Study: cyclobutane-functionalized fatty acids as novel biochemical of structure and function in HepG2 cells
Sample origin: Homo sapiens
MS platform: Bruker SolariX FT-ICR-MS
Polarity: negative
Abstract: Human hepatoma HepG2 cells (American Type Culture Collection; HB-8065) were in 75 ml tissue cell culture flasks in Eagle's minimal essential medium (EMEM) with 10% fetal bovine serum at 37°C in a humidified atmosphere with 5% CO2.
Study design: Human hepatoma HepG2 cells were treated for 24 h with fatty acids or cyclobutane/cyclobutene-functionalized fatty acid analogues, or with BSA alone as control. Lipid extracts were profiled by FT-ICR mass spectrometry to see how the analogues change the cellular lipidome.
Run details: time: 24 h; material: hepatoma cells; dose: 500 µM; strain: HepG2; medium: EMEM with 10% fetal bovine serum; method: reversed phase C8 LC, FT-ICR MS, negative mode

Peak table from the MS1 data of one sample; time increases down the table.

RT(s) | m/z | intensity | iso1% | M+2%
1532 | 1605.006 | 1.4e5 | - | -
1532 | 884.604 | 1.3e5 | - | -
1532 | 747.522 | 1.3e5 | - | -
1533 | 1404.949 | 1.1e5 | - | -
1533 | 889.518 | 1.1e5 | - | -
1533 | 444.802 | 7.9e4 | - | -
1534 | 714.527 | 1.4e5 | - | -
1535 | 1418.014 | 1.3e5 | - | -
1535 | 357.261 | 1.3e5 | - | -
1536 | 814.487 | 1.4e5 | - | -
1537 | 1050.640 | 1.4e5 | 60 | -
1537 | 862.537 | 1.1e5 | - | -
1537 | 825.526 | 9.0e4 | - | -
1537 | 258.186 | 7.0e4 | - | -
1538 | 748.569 | 1.2e5 | - | -
1538 | 357.250 | 7.2e4 | - | -
1538 | 1506.981 | 1.5e5 | - | -
1538 | 740.464 | 1.2e5 | - | -
1538 | 859.667 | 9.9e4 | - | -
1539 | 1555.992 | 1.5e5 | - | -
1539 | 1528.995 | 1.5e5 | - | -
1539 | 981.099 | 1.4e5 | - | -
1539 | 456.802 | 8.7e4 | - | -
1540 | 777.594 | 1.3e5 | - | -
1540 | 275.531 | 6.7e4 | - | -
1541 | 741.484 | 1.4e5 | - | -
1541 | 741.536 | 1.3e5 | - | -
1542 | 671.452 | 1.4e5 | - | -
1542 | 740.542 | 1.4e5 | - | -
1542 | 1025.221 | 1.2e5 | - | -
1542 | 370.772 | 6.6e4 | - | -
1543 | 824.524 | 1.3e5 | - | -
1543 | 697.467 | 1.1e5 | - | -
1543 | 740.551 | 1.0e5 | - | -
1544 | 148.112 | 6.6e4 | - | -
1545 | 270.859 | 1.5e5 | 58 | -
1545 | 1522.013 | 1.1e5 | - | -
1545 | 249.532 | 9.4e4 | - | -
1545 | 740.562 | 7.8e4 | - | -
1546 | 1555.004 | 1.2e5 | - | -
1546 | 832.575 | 1.4e5 | - | -
1546 | 661.492 | 1.0e5 | - | -
1547 | 748.535 | 1.4e5 | - | -
1547 | 713.520 | 1.2e5 | - | -
1548 | 1026.639 | 1.2e5 | - | -
1548 | 884.604 | 1.2e5 | - | -
1548 | 812.555 | 1.0e5 | - | -
1548 | 1495.984 | 8.2e4 | - | -
1549 | 1657.046 | 1.3e5 | 95 | -
1549 | 444.802 | 1.2e5 | - | -
1550 | 818.571 | 8.6e4 | - | -
1551 | 258.186 | 7.2e4 | - | -
1553 | 857.653 | 1.3e5 | - | -
1554 | 1493.027 | 1.2e5 | - | -
1555 | 690.525 | 1.2e5 | - | -
1555 | 777.593 | 1.1e5 | - | -
1555 | 788.529 | 1.1e5 | - | -
1555 | 729.552 | 8.6e4 | - | -
1555 | 651.160 | 7.4e4 | - | -
1556 | 673.468 | 1.4e5 | - | -
1556 | 941.583 | 1.3e5 | - | -
1556 | 1030.671 | 1.1e5 | - | -
1558 | 647.452 | 1.2e5 | - | -
1558 | 812.492 | 9.2e4 | - | -
1560 | 774.491 | 1.2e5 | - | -
1561 | 395.279 | 1.3e5 | - | -
1561 | 1604.005 | 1.2e5 | - | -
1562 | 816.599 | 1.3e5 | - | -
1563 | 1493.032 | 1.4e5 | 109 | -
1563 | 740.460 | 9.7e4 | - | -
1563 | 1605.004 | 1.3e5 | - | -
1563 | 1583.999 | 1.3e5 | - | -
1563 | 1505.981 | 1.0e5 | 102 | -
1563 | 395.264 | 7.3e4 | - | -
1564 | 747.522 | 1.2e5 | - | -
1564 | 247.520 | 6.3e4 | - | -
1565 | 370.771 | 7.9e4 | - | -
1566 | 788.512 | 1.5e5 | - | -
1566 | 1443.019 | 1.3e5 | - | -
1567 | 262.187 | 7.4e4 | - | -
1568 | 730.514 | 1.4e5 | - | -
1569 | 980.659 | 1.5e5 | - | -
1569 | 610.550 | 1.4e5 | - | -
1569 | 809.494 | 1.4e5 | - | -
1570 | 741.536 | 1.1e5 | - | -
1570 | 859.667 | 1.1e5 | - | -
1571 | 858.602 | 1.5e5 | - | -
1571 | 866.525 | 1.3e5 | 72 | -
1571 | 1528.994 | 1.3e5 | - | -
1571 | 828.543 | 1.2e5 | - | -
1571 | 981.099 | 1.2e5 | - | -
1571 | 786.490 | 1.1e5 | - | -
1572 | 768.495 | 9.3e4 | - | -
1572 | 687.529 | 9.0e4 | - | -
1573 | 1581.006 | 1.4e5 | - | -
1574 | 1527.050 | 1.3e5 | - | -
1574 | 768.555 | 9.1e4 | - | -
1574 | 622.565 | 7.8e4 | - | -
1575 | 992.658 | 1.3e5 | - | -
1575 | 264.195 | 6.8e4 | - | -
1576 | 727.494 | 1.3e5 | - | -
1576 | 1548.021 | 1.2e5 | - | -
1576 | 1534.944 | 1.2e5 | - | -
1576 | 153.516 | 7.1e4 | - | -
1576 | 255.526 | 7.0e4 | - | -
1577 | 247.522 | 7.6e4 | - | -
1578 | 1279.775 | 1.5e5 | 71 | -
1578 | 238.178 | 1.3e5 | - | -
1578 | 740.551 | 1.2e5 | - | -
1579 | 1555.001 | 1.5e5 | - | -
1579 | 1578.057 | 1.2e5 | - | -
1579 | 1455.968 | 9.8e4 | - | -
1580 | 1523.017 | 1.5e5 | - | -
1580 | 511.400 | 1.1e5 | 96 | -
1581 | 1413.027 | 1.5e5 | - | -
1581 | 830.591 | 1.1e5 | - | -
1581 | 773.563 | 1.1e5 | - | -
1582 | 1443.025 | 1.3e5 | 98 | -
1582 | 778.517 | 1.0e5 | - | -
1582 | 370.257 | 9.4e4 | - | -
1583 | 808.490 | 1.3e5 | - | -
1583 | 1557.015 | 1.3e5 | - | -
1585 | 1387.013 | 1.4e5 | - | -
1586 | 788.506 | 1.3e5 | - | -
1586 | 1531.004 | 1.2e5 | - | -
1587 | 667.529 | 1.2e5 | - | -
1587 | 859.667 | 1.1e5 | - | -
1588 | 1527.048 | 1.3e5 | - | -
1588 | 878.567 | 1.0e5 | - | -
1589 | 1363.019 | 1.4e5 | 74 | -
1589 | 844.585 | 1.2e5 | - | -
1590 | 819.554 | 9.7e4 | - | -
1590 | 262.859 | 9.4e4 | - | -
1590 | 650.494 | 8.4e4 | - | -
1591 | 986.683 | 1.4e5 | - | -
1591 | 344.257 | 1.1e5 | - | -
1592 | 859.606 | 1.2e5 | - | -
1592 | 1706.152 | 1.2e5 | - | -
1593 | 879.570 | 1.0e5 | - | -
1594 | 358.257 | 1.3e5 | - | -
1595 | 143.312 | 9.4e4 | - | -
1595 | 335.584 | 8.4e4 | - | -
1596 | 788.544 | 1.4e5 | - | -
1596 | 866.525 | 1.3e5 | - | -
1596 | 667.539 | 1.2e5 | - | -
1596 | 960.670 | 1.1e5 | - | -
1596 | 371.767 | 8.3e4 | - | -
1596 | 487.059 | 7.7e4 | - | -
1597 | 781.539 | 1.4e5 | - | -
1597 | 1507.007 | 1.3e5 | - | -
1597 | 762.510 | 1.1e5 | - | -
1598 | 807.576 | 1.3e5 | - | -
1598 | 148.515 | 1.3e5 | - | -
1598 | 731.566 | 1.2e5 | - | -
1598 | 1501.025 | 1.2e5 | - | -
1598 | 264.195 | 1.1e5 | - | -
1599 | 805.514 | 1.1e5 | - | -
1600 | 247.524 | 1.0e5 | - | -
1601 | 858.656 | 1.2e5 | - | -
1601 | 700.485 | 8.6e4 | - | -
1602 | 1152.717 | 1.5e5 | - | -
1602 | 830.591 | 1.3e5 | - | -
1602 | 1503.040 | 1.1e5 | - | -
1603 | 902.566 | 1.5e5 | - | -
1603 | 773.562 | 1.0e5 | - | -
1605 | 1035.704 | 1.4e5 | - | -
1605 | 878.568 | 1.1e5 | - | -
1606 | 819.553 | 1.5e5 | - | -
1606 | 1526.040 | 1.2e5 | - | -
1607 | 766.539 | 9.1e4 | - | -
1608 | 638.579 | 1.4e5 | - | -
1608 | 856.562 | 1.1e5 | - | -
1609 | 1514.034 | 1.4e5 | - | -
1610 | 652.576 | 1.1e5 | - | -
1610 | 748.569 | 8.8e4 | - | -
1611 | 1182.728 | 1.2e5 | - | -
1611 | 708.599 | 1.1e5 | - | -
1612 | 844.564 | 1.2e5 | - | -
1612 | 788.544 | 1.0e5 | - | -
1613 | 1441.053 | 1.5e5 | - | -
1613 | 792.516 | 1.4e5 | - | -
1613 | 802.521 | 1.0e5 | - | -
1614 | 719.572 | 1.3e5 | - | -
1614 | 776.498 | 1.1e5 | - | -
1615 | 650.596 | 9.3e4 | - | -
1616 | 738.491 | 1.5e5 | - | -
1616 | 704.508 | 1.0e5 | - | -
1616 | 249.532 | 6.1e4 | - | -
1617 | 919.698 | 1.5e5 | - | -
1617 | 841.557 | 1.3e5 | - | -
1617 | 714.492 | 1.1e5 | - | -
1619 | 687.528 | 1.0e5 | - | -
1620 | 669.553 | 1.4e5 | - | -
1620 | 1502.036 | 1.2e5 | - | -
1622 | 1524.024 | 1.1e5 | - | -
1624 | 844.510 | 1.4e5 | - | -
1624 | 250.186 | 8.1e4 | - | -
1624 | 277.210 | 8.1e4 | - | -
1625 | 802.520 | 1.2e5 | - | -
1625 | 230.881 | 7.2e4 | - | -
